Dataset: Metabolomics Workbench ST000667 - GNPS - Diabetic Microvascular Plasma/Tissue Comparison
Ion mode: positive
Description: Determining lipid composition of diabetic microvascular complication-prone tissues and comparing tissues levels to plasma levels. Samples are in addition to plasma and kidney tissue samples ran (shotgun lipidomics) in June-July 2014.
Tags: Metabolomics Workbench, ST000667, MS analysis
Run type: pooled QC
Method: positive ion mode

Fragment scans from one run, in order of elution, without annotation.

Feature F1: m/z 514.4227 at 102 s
strong (>30%): 514.422
medium (5-30%): 329.207 328.205 497.397 133.086 327.201 89.061
weak (<5%): 134.089 443.389 177.112 479.401 285.180 461.399 178.115 135.090 90.064 496.389 179.118 283.170 222.141 406.245 284.179 414.755 328.160 221.140 425.383 239.147 512.806

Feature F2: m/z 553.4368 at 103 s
strong (>30%): 553.441
medium (5-30%): 59.063
weak (<5%): 496.353 518.401 536.284 535.412 432.191 533.177 493.313 493.216 504.342 536.407 450.194 495.137 500.385 299.194 184.074 195.028 493.236 238.999 123.082 433.226 375.172 535.286 224.169 493.259 536.432 535.387 521.334 517.385 517.455 496.331 494.299 478.329 473.341 374.285

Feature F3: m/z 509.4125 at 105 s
strong (>30%): 509.413
medium (5-30%): 436.173 492.236 229.001 59.063 435.172
weak (<5%): 184.073 230.014 474.365 183.041 165.031 230.003 380.110 492.371 104.105 313.277 468.182 468.208 448.999 449.183 449.268 207.174 151.115 152.118 414.353 184.049 379.111 315.266 117.009 507.771 491.246 436.199 492.267 279.238 148.025

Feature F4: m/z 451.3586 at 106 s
strong (>30%): 434.152 283.184 416.308
medium (5-30%): 339.252 391.107 433.365 59.064 133.096 195.035
weak (<5%): 89.061

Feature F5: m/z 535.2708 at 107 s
strong (>30%): 535.268
medium (5-30%): 59.062 476.229
weak (<5%): 104.108 477.212 414.949 475.219 517.385 500.377 505.798 195.040 504.353 327.291 341.259 435.168 518.391 475.279 435.178 221.151 339.288 524.356 86.099 185.074 303.229 184.075 533.589 492.359 256.977 222.148

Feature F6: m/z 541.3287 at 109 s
strong (>30%): 541.329
medium (5-30%): 504.348 104.108 511.792
weak (<5%): 523.430 457.206 502.782 86.099 339.287 184.074 523.350 539.604 240.100 506.425 501.233 470.412 505.426 469.417 162.946 321.213 445.193 281.250 488.412 445.266 316.950 299.204 504.284 317.270 195.038 299.262 505.439 504.262 487.427 480.120 281.241 124.999

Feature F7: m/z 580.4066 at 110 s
strong (>30%): 522.355
medium (5-30%): 184.074 580.407 504.344
weak (<5%): 104.108

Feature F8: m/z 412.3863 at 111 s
strong (>30%): 412.386 59.064 217.021
medium (5-30%): 218.020 293.180 377.304 377.323 359.294 352.046 232.989 293.011 119.083 218.029
weak (<5%): 377.292 331.302

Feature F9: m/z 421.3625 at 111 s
strong (>30%): 421.364
medium (5-30%): 59.063 320.201 281.159 257.005
weak (<5%): 319.009 256.966 241.003 386.313 385.310 319.189 301.048 296.059 181.033 404.143 176.930 361.181 361.200 154.939 112.992 321.144 313.009 275.010 240.109 174.094 136.938

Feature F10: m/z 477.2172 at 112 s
strong (>30%): 435.169 477.212 229.002
medium (5-30%): 183.042 379.107 165.028 319.196 195.033 117.012
weak (<5%): 147.025 417.162 459.393 215.087 357.223 357.247 356.949 271.038 135.023 129.006

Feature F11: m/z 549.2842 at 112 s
strong (>30%): 549.282
medium (5-30%): 59.063 184.074 437.189
weak (<5%): 435.171 185.076 490.239 531.367 531.347 195.035 104.108 547.535 355.270 183.039 493.223 119.084 489.197 532.333 505.206 456.178 162.954 166.059 336.178 531.401 530.344

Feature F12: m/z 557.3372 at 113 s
strong (>30%): 195.035
medium (5-30%): 522.421 540.435 477.180 504.415 116.968 119.086 372.229 497.271 521.433 499.278 259.191
weak (<5%): 241.177 468.389 59.065 539.458 280.236 437.165 389.370 497.242 134.978 441.177 486.391 335.211 421.213 219.169 219.181 371.230 279.228 242.183 133.088 406.381 177.109 223.165 371.213 207.173

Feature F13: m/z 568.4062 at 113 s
strong (>30%): 510.354
medium (5-30%): 184.073 568.409
weak (<5%): 492.347 104.108

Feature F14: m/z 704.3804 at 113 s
strong (>30%): 510.352
medium (5-30%): 704.390 504.308 505.314 184.073 133.085 503.307
weak (<5%): 492.341 687.518 177.115 646.400 461.285 89.061 134.089

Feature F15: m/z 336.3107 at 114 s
strong (>30%): 151.098 319.289
medium (5-30%): 89.061 133.086
weak (<5%): 301.298 59.062

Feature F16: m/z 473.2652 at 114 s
strong (>30%): 473.260
medium (5-30%): 59.063 279.091 195.039
weak (<5%): 195.031 146.977 264.127 116.976 305.261 237.084

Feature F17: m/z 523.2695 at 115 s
strong (>30%): 184.074 505.347
medium (5-30%): 104.108 523.267 185.076 59.063 105.111 125.000
weak (<5%): 504.344 340.293 86.098 258.110 446.272 521.668

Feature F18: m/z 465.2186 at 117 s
strong (>30%): 235.148 331.147 220.124 237.164
medium (5-30%): 465.222 197.070 281.111 223.148 313.136 119.085 299.121 225.068 259.013
weak (<5%): 167.060 412.333 405.200 131.084 147.038 385.217 345.205 319.193 222.140 258.200 295.128 409.110 447.340

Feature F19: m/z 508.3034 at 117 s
strong (>30%): 367.284 508.301 435.170
medium (5-30%): 491.233 229.003 491.293
weak (<5%): 308.303 183.041 379.109 265.244 251.200 467.207

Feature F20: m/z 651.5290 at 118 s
strong (>30%): 651.530
medium (5-30%): 59.064 511.357 595.255
weak (<5%): 619.440 539.201 483.139 634.340 412.117 104.105 468.162 649.377 511.335 634.477 634.312 591.322 184.074 467.163 219.172 591.207 510.368 399.242

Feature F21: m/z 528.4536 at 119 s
strong (>30%): 329.208 328.206 511.412 469.282 327.202 133.086
medium (5-30%): 89.061 134.089 177.112 487.200 178.115 135.092 90.064 179.117
weak (<5%): 285.180 283.174 239.150 221.139 310.194 104.110 526.734 334.171 59.063 284.178 91.065 240.155 425.262

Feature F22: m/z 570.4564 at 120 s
strong (>30%): 570.456 371.228
medium (5-30%): 133.086 177.112 553.430 89.061 512.361 327.201
weak (<5%): 221.138 283.175 511.278 568.630 265.165 511.359

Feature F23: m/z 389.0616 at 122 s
strong (>30%): 195.036
medium (5-30%): 116.968 371.053
weak (<5%): 134.978 152.992 389.061

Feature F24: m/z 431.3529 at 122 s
strong (>30%): 237.081 195.035
medium (5-30%): 431.352 371.206 116.968 413.348 403.349 134.979 413.335

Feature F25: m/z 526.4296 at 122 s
strong (>30%): 526.429 327.201 133.086
medium (5-30%): 509.403 177.112 89.061 283.174 221.137
weak (<5%): 239.149 509.183 524.743

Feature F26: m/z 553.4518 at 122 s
strong (>30%): 497.349 473.267 59.065 493.353 184.074 536.327 532.388 497.085 536.402
medium (5-30%): 497.112 496.332 493.168 455.118 551.505 185.076 497.315 497.375 456.142 419.198 518.389 512.219 195.034 359.336 455.143 371.229 86.097

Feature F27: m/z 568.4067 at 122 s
strong (>30%): 510.355
medium (5-30%): 568.409 184.074 492.346
weak (<5%): 104.108 374.302

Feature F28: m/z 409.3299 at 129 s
strong (>30%): 409.335
medium (5-30%): 163.073 307.227 191.114 57.076 151.081 279.201
weak (<5%): 391.351 303.235 177.087 165.097

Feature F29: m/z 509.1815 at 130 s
strong (>30%): 509.183 492.226 453.119
medium (5-30%): 380.099 379.095 436.159 223.049 104.109 435.160 323.033 397.058
weak (<5%): 184.076 324.039 335.172 321.026 378.084 434.153 491.231 159.079 279.116 271.207 105.110 379.118 147.023 322.035 492.916 217.160 491.207 336.181 507.547 423.113 125.010 227.043 124.999 338.177 322.017

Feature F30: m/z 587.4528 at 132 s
strong (>30%): 531.128 195.037 552.458 299.255 552.475 318.275
medium (5-30%): 281.247 300.261 282.252 264.237 317.271 246.225 59.062 280.237 563.156 236.227 475.048 155.102 236.211 98.107 217.197 570.429 552.505
weak (<5%): 116.971
